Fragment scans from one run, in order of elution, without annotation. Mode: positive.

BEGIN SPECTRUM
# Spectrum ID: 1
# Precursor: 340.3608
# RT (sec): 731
321.313	5
338.274	5
338.339	11
340.357	100
END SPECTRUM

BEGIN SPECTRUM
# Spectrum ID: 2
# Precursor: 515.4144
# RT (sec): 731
95.076	13
109.065	29
125.059	24
153.060	18
181.050	100
182.054	16
199.060	40
255.123	62
256.123	23
311.186	43
407.239	83
513.380	20
513.518	13
515.410	29
END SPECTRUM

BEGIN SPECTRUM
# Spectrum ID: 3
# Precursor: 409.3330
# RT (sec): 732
153.045	4
156.140	6
157.139	4
170.151	6
184.170	4
198.180	3
212.198	5
324.254	3
406.405	34
407.184	3
407.240	4
407.409	18
409.330	100
END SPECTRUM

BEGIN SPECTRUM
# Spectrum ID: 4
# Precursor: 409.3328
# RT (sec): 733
105.069	7
235.035	9
351.301	8
406.368	8
406.403	28
407.194	12
407.242	8
407.410	12
409.329	100
END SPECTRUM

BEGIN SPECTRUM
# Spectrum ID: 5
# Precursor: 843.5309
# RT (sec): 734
146.116	5
179.137	7
291.159	5
292.219	5
349.153	5
433.260	10
473.320	5
596.196	5
685.491	5
797.541	5
839.521	5
839.743	6
841.726	7
843.524	100
END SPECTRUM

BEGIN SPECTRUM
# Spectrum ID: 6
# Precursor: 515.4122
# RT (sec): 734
181.050	100
199.060	31
255.127	85
256.125	35
368.244	36
407.246	54
445.446	37
453.799	36
460.834	31
512.364	32
512.522	35
513.399	66
513.525	44
515.405	62
END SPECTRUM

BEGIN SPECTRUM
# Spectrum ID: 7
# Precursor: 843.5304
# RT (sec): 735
121.065	4
210.121	4
227.198	6
235.134	4
273.185	4
433.258	11
741.527	5
828.656	5
840.527	4
840.631	6
841.546	4
841.583	7
841.685	6
843.522	100
END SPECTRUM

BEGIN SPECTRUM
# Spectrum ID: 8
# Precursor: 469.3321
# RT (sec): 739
109.100	7
330.181	6
368.383	9
466.236	7
466.370	5
466.413	5
467.260	6
467.315	9
467.372	11
467.533	5
469.326	100
END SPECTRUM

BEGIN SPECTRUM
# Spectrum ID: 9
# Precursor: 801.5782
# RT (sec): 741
104.106	13
135.118	8
178.141	9
197.078	9
199.144	8
310.729	11
519.411	9
584.050	9
784.018	9
798.649	15
799.566	13
799.619	10
799.694	8
801.571	100
END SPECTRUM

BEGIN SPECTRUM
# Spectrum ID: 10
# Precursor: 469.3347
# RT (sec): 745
100.074	2
167.109	2
214.152	2
257.279	2
329.169	4
426.371	2
466.431	2
466.533	1
467.370	19
467.528	2
469.328	100
END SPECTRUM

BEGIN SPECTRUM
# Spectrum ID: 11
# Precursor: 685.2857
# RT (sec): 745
537.199	14
549.200	12
565.201	16
566.198	12
567.199	11
593.191	13
607.243	20
608.247	24
625.221	13
627.229	10
667.266	31
668.267	14
669.265	19
685.279	100
END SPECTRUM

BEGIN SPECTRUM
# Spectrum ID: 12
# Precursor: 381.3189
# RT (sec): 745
143.093	35
155.085	30
170.109	41
173.095	49
183.122	55
197.133	34
214.130	46
241.159	51
253.155	51
286.332	33
340.355	100
341.361	83
363.298	38
379.165	38
END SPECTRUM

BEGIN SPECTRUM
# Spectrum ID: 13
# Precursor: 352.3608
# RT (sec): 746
142.121	5
156.138	6
157.086	7
320.211	7
350.183	13
350.247	5
352.357	100
END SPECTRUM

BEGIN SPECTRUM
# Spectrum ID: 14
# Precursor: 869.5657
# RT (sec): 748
356.910	7
533.255	29
534.255	11
587.457	11
591.259	84
592.266	59
593.274	64
594.277	31
595.277	10
596.273	8
867.560	10
867.622	9
867.678	13
869.556	100
END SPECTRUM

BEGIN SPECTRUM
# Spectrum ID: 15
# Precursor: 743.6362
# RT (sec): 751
116.071	15
265.254	7
334.304	4
336.330	5
380.317	100
381.322	26
382.321	4
398.323	3
439.389	20
440.392	8
740.707	3
741.615	54
741.720	3
743.632	82
END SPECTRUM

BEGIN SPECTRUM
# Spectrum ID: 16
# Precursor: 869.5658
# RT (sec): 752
261.080	5
459.215	5
532.247	7
533.256	22
591.259	80
592.262	53
593.272	59
594.275	16
603.462	6
865.822	5
866.633	6
866.730	6
867.652	7
869.558	100
END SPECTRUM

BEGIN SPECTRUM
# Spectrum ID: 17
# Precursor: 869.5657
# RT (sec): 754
449.365	10
531.232	7
533.254	22
533.305	7
534.259	13
586.447	8
591.260	93
592.265	63
593.273	50
594.283	19
865.532	7
867.568	9
867.626	8
869.555	100
END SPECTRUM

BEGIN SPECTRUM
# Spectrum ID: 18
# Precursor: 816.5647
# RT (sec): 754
277.106	33
283.116	33
305.098	43
323.109	71
538.253	33
647.378	33
704.429	27
756.536	45
759.508	39
760.504	53
813.586	30
814.552	28
814.644	32
816.560	100
END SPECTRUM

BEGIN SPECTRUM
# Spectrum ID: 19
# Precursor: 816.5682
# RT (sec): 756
241.086	20
259.101	25
305.102	19
323.115	23
324.115	16
645.406	16
703.439	15
756.536	21
759.499	17
760.520	17
813.550	15
814.554	23
814.596	17
816.561	100
END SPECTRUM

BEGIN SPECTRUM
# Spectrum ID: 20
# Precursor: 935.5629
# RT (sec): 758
420.230	10
465.234	17
503.242	27
534.260	21
535.262	19
551.224	13
572.219	13
579.265	27
580.255	12
625.266	10
641.216	12
667.277	11
933.559	12
935.554	100
END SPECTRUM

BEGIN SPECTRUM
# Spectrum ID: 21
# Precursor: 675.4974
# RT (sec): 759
146.118	96
148.112	9
435.281	17
436.289	8
561.338	8
588.468	15
589.457	7
658.646	20
671.497	10
672.517	10
673.488	16
673.541	9
673.630	8
675.489	100
END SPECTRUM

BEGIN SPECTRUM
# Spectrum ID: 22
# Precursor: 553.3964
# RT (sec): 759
174.159	1
263.199	1
270.276	1
280.261	1
298.341	1
313.182	17
314.184	4
315.176	1
550.632	3
551.360	1
551.401	1
551.526	1
551.630	2
553.391	100
END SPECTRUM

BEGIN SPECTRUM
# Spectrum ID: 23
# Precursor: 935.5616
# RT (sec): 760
503.243	14
504.251	13
505.250	12
534.261	24
551.241	12
551.256	14
552.242	10
579.260	25
580.267	12
581.272	8
639.275	9
667.282	10
917.547	10
935.554	100
END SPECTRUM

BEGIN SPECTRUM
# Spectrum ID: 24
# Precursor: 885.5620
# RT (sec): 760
547.233	22
548.242	12
549.253	11
550.260	11
590.245	9
591.265	20
592.266	11
606.247	25
607.255	54
608.256	50
609.264	26
610.275	10
773.549	9
885.552	100
END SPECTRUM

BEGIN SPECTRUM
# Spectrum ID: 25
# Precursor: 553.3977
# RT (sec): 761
263.196	1
312.175	1
313.182	15
314.185	3
315.181	1
550.628	1
551.634	1
553.394	100
END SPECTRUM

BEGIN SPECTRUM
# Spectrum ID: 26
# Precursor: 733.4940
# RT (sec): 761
207.100	9
235.094	9
236.148	6
251.090	8
279.088	17
561.335	10
621.363	7
673.463	13
674.465	7
730.524	11
730.632	6
731.526	11
731.739	7
733.488	100
END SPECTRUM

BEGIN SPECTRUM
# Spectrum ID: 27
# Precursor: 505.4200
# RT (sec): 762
105.071	10
112.077	13
168.080	7
250.159	15
308.200	17
321.252	6
336.262	7
393.293	6
420.327	16
421.319	6
421.342	9
437.232	7
503.341	7
505.417	100
END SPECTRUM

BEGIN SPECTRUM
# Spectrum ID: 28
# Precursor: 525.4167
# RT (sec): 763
224.953	14
309.188	13
393.343	15
451.376	9
456.314	10
483.342	15
522.509	11
522.569	9
523.270	14
523.449	8
523.610	8
525.414	100
END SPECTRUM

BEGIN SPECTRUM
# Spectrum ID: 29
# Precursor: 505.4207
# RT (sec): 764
112.077	8
168.082	8
213.153	6
250.162	5
308.200	24
309.205	9
310.204	4
322.250	6
323.261	5
420.329	19
421.329	6
503.447	7
503.527	5
505.415	100
END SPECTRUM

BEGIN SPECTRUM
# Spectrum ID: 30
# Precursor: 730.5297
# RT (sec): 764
205.087	31
233.080	61
251.092	26
261.078	24
279.085	100
280.092	22
297.101	27
353.155	23
561.342	25
674.470	22
727.757	23
728.525	43
728.580	27
730.523	48
END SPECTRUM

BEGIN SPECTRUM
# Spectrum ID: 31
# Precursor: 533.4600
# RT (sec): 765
105.000	10
159.011	2
191.105	10
192.107	2
253.101	2
273.188	4
282.278	11
310.310	3
345.207	7
489.428	4
490.433	2
531.403	13
531.553	3
533.453	100
END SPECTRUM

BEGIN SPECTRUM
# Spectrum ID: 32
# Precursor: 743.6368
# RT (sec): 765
116.069	6
265.251	4
336.323	2
337.327	2
380.314	57
381.317	23
382.323	2
439.389	12
440.395	6
460.409	3
740.705	6
741.613	11
741.709	3
743.627	100
END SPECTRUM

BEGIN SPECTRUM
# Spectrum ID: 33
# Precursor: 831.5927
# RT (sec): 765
277.103	29
281.048	21
295.117	22
334.168	23
341.016	22
356.066	17
374.155	24
429.082	18
770.552	34
828.558	100
828.629	36
829.561	92
829.651	58
831.584	83
END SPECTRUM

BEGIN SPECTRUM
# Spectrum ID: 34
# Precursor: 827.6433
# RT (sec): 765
146.117	13
260.163	12
291.193	14
302.169	14
334.165	17
374.155	23
557.417	13
559.429	14
597.398	16
719.468	13
768.531	15
770.542	11
825.619	14
827.633	100
END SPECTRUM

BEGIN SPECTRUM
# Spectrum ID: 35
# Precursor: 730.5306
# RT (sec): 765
116.071	31
215.065	39
233.082	62
279.085	100
280.089	34
294.141	24
391.279	27
425.376	24
449.216	40
621.357	45
673.463	35
727.521	36
728.507	33
728.596	24
END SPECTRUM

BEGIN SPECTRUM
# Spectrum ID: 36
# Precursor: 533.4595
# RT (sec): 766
113.923	3
209.082	3
211.154	3
241.209	4
254.256	4
281.294	4
282.280	15
451.802	3
530.385	4
531.350	4
531.404	11
531.491	3
531.549	6
533.455	100
END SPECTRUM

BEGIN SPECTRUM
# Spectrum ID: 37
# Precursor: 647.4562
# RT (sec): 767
183.069	4
211.059	4
258.147	3
264.268	4
406.218	3
535.324	20
536.328	4
632.644	4
644.434	4
644.581	3
645.510	4
645.599	4
645.654	4
647.451	100
END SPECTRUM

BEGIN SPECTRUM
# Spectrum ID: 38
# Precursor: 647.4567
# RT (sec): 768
147.120	2
211.086	5
213.071	2
229.073	3
423.200	7
461.248	3
479.265	3
535.326	25
536.328	10
537.334	3
591.385	2
645.490	5
645.593	2
647.453	100
END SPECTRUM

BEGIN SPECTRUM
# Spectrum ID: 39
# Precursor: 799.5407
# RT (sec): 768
132.099	6
146.116	5
313.274	7
314.274	4
497.310	36
498.312	9
543.299	7
544.294	5
638.479	4
796.645	3
796.688	5
797.524	5
797.679	6
799.534	100
END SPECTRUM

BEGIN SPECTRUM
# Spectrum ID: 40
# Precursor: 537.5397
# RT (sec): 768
142.937	9
176.105	14
252.265	12
281.295	19
282.281	100
283.282	27
299.304	14
310.310	15
311.309	10
516.481	8
517.487	7
534.463	7
535.381	7
537.532	75
END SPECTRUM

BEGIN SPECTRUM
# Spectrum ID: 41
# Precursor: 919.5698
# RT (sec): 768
448.223	11
477.260	12
503.248	10
506.265	10
518.231	20
519.279	10
521.201	12
563.266	11
578.287	13
604.270	10
605.265	16
916.612	27
917.608	20
919.563	100
END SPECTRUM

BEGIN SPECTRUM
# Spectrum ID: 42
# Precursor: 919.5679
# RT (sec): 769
477.263	18
491.243	17
506.271	22
518.230	14
535.264	14
563.263	29
578.288	29
579.289	17
604.261	14
622.279	21
623.284	13
916.608	14
917.634	39
919.557	100
END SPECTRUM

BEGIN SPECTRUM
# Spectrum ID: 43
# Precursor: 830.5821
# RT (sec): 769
291.193	13
295.119	7
334.162	7
335.169	9
352.172	6
599.429	7
719.472	7
768.538	6
770.554	9
771.554	7
827.638	34
828.565	33
828.638	36
830.573	100
END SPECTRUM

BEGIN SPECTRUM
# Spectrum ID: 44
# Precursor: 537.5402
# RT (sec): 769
254.245	16
255.258	10
260.235	10
262.248	12
282.280	100
283.281	19
299.303	24
309.326	10
310.312	22
328.347	10
534.503	10
535.275	13
535.470	21
537.535	71
END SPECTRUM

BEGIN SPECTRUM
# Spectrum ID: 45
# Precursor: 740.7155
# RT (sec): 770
116.070	10
236.160	5
247.246	5
265.255	16
282.282	5
336.328	9
380.316	100
381.318	24
439.388	29
440.389	5
630.395	5
738.539	7
738.696	10
740.707	22
END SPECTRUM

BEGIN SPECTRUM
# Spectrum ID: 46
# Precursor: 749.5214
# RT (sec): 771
205.085	26
233.081	10
251.092	43
252.095	7
269.101	13
317.172	6
381.319	5
463.225	10
575.356	9
635.382	6
687.480	10
745.643	6
746.632	6
747.500	100
END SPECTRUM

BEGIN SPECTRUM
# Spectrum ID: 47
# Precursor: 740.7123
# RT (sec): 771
116.071	8
251.091	14
265.249	10
308.143	8
380.316	100
381.317	23
439.390	16
440.389	8
520.287	8
630.398	9
631.393	9
684.516	10
738.689	8
740.702	24
END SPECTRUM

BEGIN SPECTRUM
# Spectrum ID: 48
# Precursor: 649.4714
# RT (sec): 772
167.068	4
195.066	5
213.075	10
365.197	6
423.200	7
477.318	10
535.320	9
537.342	8
538.342	5
589.445	13
590.446	5
646.514	6
647.450	46
649.464	100
END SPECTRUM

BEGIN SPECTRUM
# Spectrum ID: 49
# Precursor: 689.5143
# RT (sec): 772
128.028	9
136.114	8
348.259	9
435.277	16
436.300	8
511.341	8
602.482	21
648.389	9
670.542	8
686.214	10
686.556	9
687.196	16
687.596	12
689.510	100
END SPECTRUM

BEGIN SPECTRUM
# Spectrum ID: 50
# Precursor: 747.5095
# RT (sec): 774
205.084	9
233.081	12
251.092	31
269.102	23
380.314	12
381.321	6
687.480	11
688.480	7
743.629	17
744.540	18
744.635	24
745.543	10
745.638	8
747.502	100
END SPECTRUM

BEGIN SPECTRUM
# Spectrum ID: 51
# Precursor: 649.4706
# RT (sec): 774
149.059	12
195.066	9
211.056	9
213.077	17
425.222	8
478.326	8
535.327	13
536.333	12
589.445	14
646.486	10
646.530	9
647.448	80
647.618	13
649.465	100
END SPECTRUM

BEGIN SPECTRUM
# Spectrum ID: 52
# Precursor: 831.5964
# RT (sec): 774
122.100	11
281.047	11
295.119	18
334.167	17
355.070	20
719.472	13
720.466	10
770.552	23
771.557	17
827.635	36
828.640	37
829.564	13
829.644	12
831.589	100
END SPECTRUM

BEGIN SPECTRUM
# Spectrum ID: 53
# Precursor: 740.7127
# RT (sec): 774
251.092	11
262.147	8
269.103	18
290.141	8
308.151	11
380.317	100
381.319	20
439.389	27
572.394	19
630.402	8
632.416	9
684.519	11
738.699	13
740.711	29
END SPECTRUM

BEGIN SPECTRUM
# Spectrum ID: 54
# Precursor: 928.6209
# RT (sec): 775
310.184	11
326.172	13
327.173	18
344.186	15
354.171	16
372.180	12
373.188	9
390.190	30
565.292	9
566.294	9
868.603	14
869.599	12
926.671	17
928.611	100
END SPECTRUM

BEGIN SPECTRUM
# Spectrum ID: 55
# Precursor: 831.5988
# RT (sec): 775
239.098	16
259.094	19
281.056	16
291.186	12
295.118	14
334.160	13
719.465	13
827.642	23
828.556	12
828.631	24
828.708	18
829.570	12
829.582	15
831.594	100
END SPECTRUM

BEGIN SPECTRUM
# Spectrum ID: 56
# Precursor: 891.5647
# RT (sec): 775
549.263	16
551.230	36
591.259	19
592.258	21
609.276	20
610.248	28
611.248	87
612.252	31
887.563	34
887.652	22
888.576	52
889.546	100
889.672	19
891.553	26
END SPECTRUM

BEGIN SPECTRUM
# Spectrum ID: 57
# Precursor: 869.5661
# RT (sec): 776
146.117	2
532.243	1
591.261	67
592.263	27
593.268	6
594.267	2
869.558	100
END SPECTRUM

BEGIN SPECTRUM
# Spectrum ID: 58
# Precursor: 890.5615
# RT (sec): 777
531.239	22
551.229	41
552.241	25
591.259	46
609.266	42
610.241	33
611.252	69
612.254	32
886.566	35
887.567	100
887.653	24
888.571	63
888.661	30
890.550	55
END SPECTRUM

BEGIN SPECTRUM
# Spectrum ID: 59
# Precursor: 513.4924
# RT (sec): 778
109.101	24
121.101	26
135.117	42
149.132	25
246.158	21
264.269	21
427.427	100
428.433	27
459.458	79
460.455	29
477.466	96
478.470	41
495.480	31
510.262	21
END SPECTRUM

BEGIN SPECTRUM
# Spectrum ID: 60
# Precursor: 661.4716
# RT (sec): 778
197.077	5
225.076	15
226.081	5
265.069	4
377.189	6
437.212	13
549.337	12
550.342	7
599.479	6
600.483	5
658.584	7
659.487	13
659.611	8
661.464	100
END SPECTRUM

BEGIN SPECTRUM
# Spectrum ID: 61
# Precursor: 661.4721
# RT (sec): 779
179.070	6
197.080	7
207.064	7
225.076	21
377.195	6
437.214	12
438.216	4
489.315	4
549.339	33
550.343	10
599.477	4
601.444	6
659.498	10
661.465	100
END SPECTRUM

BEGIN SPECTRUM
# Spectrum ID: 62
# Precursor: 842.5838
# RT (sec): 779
318.171	10
328.150	8
346.165	26
364.173	8
503.240	32
504.250	15
565.243	43
566.245	16
670.430	7
730.455	6
782.554	9
783.553	11
840.678	6
842.574	100
END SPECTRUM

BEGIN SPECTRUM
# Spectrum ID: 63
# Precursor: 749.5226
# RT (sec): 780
146.114	10
205.088	16
223.099	8
233.081	9
234.084	8
251.091	73
252.096	17
269.103	9
380.308	8
687.475	13
745.643	14
746.537	10
747.501	100
749.511	20
END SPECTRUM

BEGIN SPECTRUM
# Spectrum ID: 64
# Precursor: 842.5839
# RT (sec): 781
300.161	15
318.170	14
346.166	47
364.175	13
503.245	39
504.247	11
521.256	10
565.244	41
566.247	24
670.422	8
730.450	12
782.558	18
783.556	15
842.575	100
END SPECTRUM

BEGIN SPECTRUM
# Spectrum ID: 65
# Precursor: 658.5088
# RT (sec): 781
161.061	22
179.070	22
197.080	13
207.065	36
225.077	100
377.192	20
437.214	19
489.321	33
546.375	14
549.339	41
601.444	36
656.486	34
656.551	17
658.501	38
END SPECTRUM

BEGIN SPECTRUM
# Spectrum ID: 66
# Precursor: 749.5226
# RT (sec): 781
161.098	8
177.088	9
205.086	13
233.081	14
251.092	47
252.093	23
269.098	9
575.359	13
687.482	10
688.499	14
745.636	12
747.503	100
747.641	13
749.523	27
END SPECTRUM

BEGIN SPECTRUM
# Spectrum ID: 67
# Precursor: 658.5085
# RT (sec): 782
161.060	13
179.070	14
207.066	25
225.076	100
377.193	16
437.212	14
489.318	47
546.379	14
549.341	34
601.444	34
602.445	13
656.488	15
656.545	13
658.500	48
END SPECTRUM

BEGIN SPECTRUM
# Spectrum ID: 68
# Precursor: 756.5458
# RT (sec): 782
118.120	16
122.098	16
256.138	8
302.141	14
320.153	31
394.325	10
474.378	13
520.360	12
584.394	18
634.327	8
644.409	18
696.522	11
754.666	11
756.538	100
END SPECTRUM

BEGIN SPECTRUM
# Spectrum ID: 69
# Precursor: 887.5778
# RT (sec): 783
531.240	23
532.244	11
548.242	8
549.251	22
550.253	10
559.235	21
560.236	7
591.263	100
592.265	38
593.267	10
608.264	18
609.272	51
610.276	21
887.570	68
END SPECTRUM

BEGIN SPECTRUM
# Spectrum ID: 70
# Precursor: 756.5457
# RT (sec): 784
122.096	7
256.131	5
274.147	5
292.153	5
302.140	12
320.150	26
321.154	5
474.374	7
584.391	14
585.399	8
644.416	9
696.518	12
697.515	6
756.541	100
END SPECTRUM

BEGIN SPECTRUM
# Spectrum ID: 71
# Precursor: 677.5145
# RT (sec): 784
146.116	7
236.137	7
343.310	7
435.285	13
503.351	10
658.648	7
659.492	10
675.418	7
675.463	16
675.530	15
675.577	10
675.660	9
675.966	11
677.505	100
END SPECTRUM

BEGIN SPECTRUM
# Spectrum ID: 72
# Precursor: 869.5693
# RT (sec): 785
531.241	2
591.264	84
592.267	38
593.269	8
869.561	100
END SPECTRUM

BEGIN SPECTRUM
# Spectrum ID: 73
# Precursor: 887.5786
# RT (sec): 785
531.240	17
532.243	6
548.243	6
549.250	13
550.253	6
559.235	13
560.238	5
591.261	70
592.265	26
593.268	8
608.264	12
609.271	35
610.275	12
887.571	100
END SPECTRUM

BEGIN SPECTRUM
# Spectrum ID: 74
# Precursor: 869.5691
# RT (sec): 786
531.238	3
591.264	82
592.266	44
593.268	10
869.561	100
END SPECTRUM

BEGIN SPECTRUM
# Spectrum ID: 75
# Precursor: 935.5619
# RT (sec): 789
503.243	100
504.246	47
505.246	17
547.239	9
606.284	11
607.256	34
608.254	18
609.259	10
693.289	72
694.296	24
831.544	11
931.647	21
932.650	18
935.550	71
END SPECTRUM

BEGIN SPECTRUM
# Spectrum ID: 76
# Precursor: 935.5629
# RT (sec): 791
323.114	12
324.122	13
503.243	100
504.247	31
606.280	7
607.258	24
608.261	8
675.275	9
693.294	46
694.292	29
931.644	14
932.647	11
933.653	16
935.555	73
END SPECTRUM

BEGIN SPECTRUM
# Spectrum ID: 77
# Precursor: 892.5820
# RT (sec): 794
532.241	7
559.235	6
591.261	40
592.265	83
593.268	33
594.271	7
609.269	33
610.274	42
611.278	14
870.561	7
871.562	7
888.573	100
889.575	83
890.578	25
END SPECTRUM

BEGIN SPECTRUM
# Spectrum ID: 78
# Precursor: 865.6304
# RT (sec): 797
591.263	100
592.265	25
593.268	5
863.584	4
END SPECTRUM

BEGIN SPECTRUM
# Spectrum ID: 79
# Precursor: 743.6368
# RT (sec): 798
95.082	8
116.070	13
309.134	8
380.316	92
381.321	29
382.323	9
439.388	28
440.388	9
740.608	8
740.705	44
741.545	16
741.603	9
741.707	27
743.631	100
END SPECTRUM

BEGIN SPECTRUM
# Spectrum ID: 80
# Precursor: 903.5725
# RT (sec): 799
460.226	31
461.230	12
492.253	35
505.225	16
519.240	43
520.247	98
521.249	30
548.277	17
593.275	12
606.284	43
607.286	20
635.287	17
886.554	15
903.564	100
END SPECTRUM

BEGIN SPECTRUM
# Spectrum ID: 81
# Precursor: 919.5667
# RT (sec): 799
503.245	7
531.237	10
559.237	7
591.259	23
592.264	12
593.265	6
659.284	11
660.291	6
677.297	17
678.303	6
832.553	6
901.553	8
917.572	6
919.558	100
END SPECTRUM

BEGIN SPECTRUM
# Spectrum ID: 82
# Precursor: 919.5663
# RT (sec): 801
503.246	16
504.251	11
531.240	14
551.272	10
552.269	13
591.262	75
592.263	44
677.296	49
678.301	25
832.556	17
833.549	12
901.545	10
917.578	13
919.560	100
END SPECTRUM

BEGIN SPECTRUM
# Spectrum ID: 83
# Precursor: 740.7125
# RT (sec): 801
146.119	25
157.132	21
183.139	21
264.075	18
380.316	100
381.321	20
439.390	51
474.378	22
737.613	32
738.496	21
738.625	18
738.669	20
738.710	35
740.710	93
END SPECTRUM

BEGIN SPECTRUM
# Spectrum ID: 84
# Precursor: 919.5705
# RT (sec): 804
503.244	21
531.235	28
551.264	85
552.272	77
553.272	23
563.274	22
591.261	64
592.265	24
639.276	22
677.296	43
830.568	18
833.559	17
917.578	65
919.561	100
END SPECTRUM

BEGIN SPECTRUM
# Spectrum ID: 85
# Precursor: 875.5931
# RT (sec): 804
323.113	9
539.207	11
591.262	15
592.260	39
593.265	62
594.270	28
599.200	8
703.442	9
870.569	14
871.560	100
872.572	74
872.700	10
873.577	19
875.584	26
END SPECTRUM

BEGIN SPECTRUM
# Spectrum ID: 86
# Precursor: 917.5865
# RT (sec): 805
551.265	79
552.268	72
553.279	19
554.266	9
564.307	9
579.255	13
580.268	10
591.261	22
638.267	11
639.284	24
677.300	15
678.298	11
915.582	10
917.583	100
END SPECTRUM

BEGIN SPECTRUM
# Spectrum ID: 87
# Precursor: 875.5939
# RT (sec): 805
305.102	16
323.113	14
537.200	15
591.263	15
592.264	44
593.267	71
594.271	19
815.570	18
871.563	100
872.581	49
872.599	71
873.563	26
873.625	33
875.586	80
END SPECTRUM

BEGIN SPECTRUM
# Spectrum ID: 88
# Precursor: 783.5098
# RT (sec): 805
105.067	6
122.094	9
146.119	13
207.071	6
404.240	7
404.340	6
502.430	6
535.274	6
601.377	9
648.447	6
780.518	12
781.552	5
781.650	7
783.502	100
END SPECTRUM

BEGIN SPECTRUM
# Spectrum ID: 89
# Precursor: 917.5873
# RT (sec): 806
519.246	6
551.267	100
552.273	57
553.272	26
554.264	8
579.266	14
580.267	6
591.259	14
606.238	8
607.254	10
639.280	15
640.284	8
830.575	8
917.580	63
END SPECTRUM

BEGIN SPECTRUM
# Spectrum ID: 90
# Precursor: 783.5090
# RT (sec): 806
122.093	3
146.121	6
235.121	3
237.155	3
311.299	3
318.905	4
355.897	3
474.395	4
602.372	4
779.507	4
780.512	6
780.618	3
781.526	3
783.504	100
END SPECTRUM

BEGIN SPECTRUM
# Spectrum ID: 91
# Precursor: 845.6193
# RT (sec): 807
146.117	8
279.090	9
297.097	7
561.339	5
565.238	6
673.475	5
733.488	9
734.496	6
785.597	12
842.653	14
843.547	5
843.603	13
843.681	18
845.613	100
END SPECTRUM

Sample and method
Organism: Cyanobacteria
Mass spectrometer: maXis
Preparation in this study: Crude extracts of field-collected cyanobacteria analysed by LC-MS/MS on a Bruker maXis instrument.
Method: maXis LC-MS/MS
Material: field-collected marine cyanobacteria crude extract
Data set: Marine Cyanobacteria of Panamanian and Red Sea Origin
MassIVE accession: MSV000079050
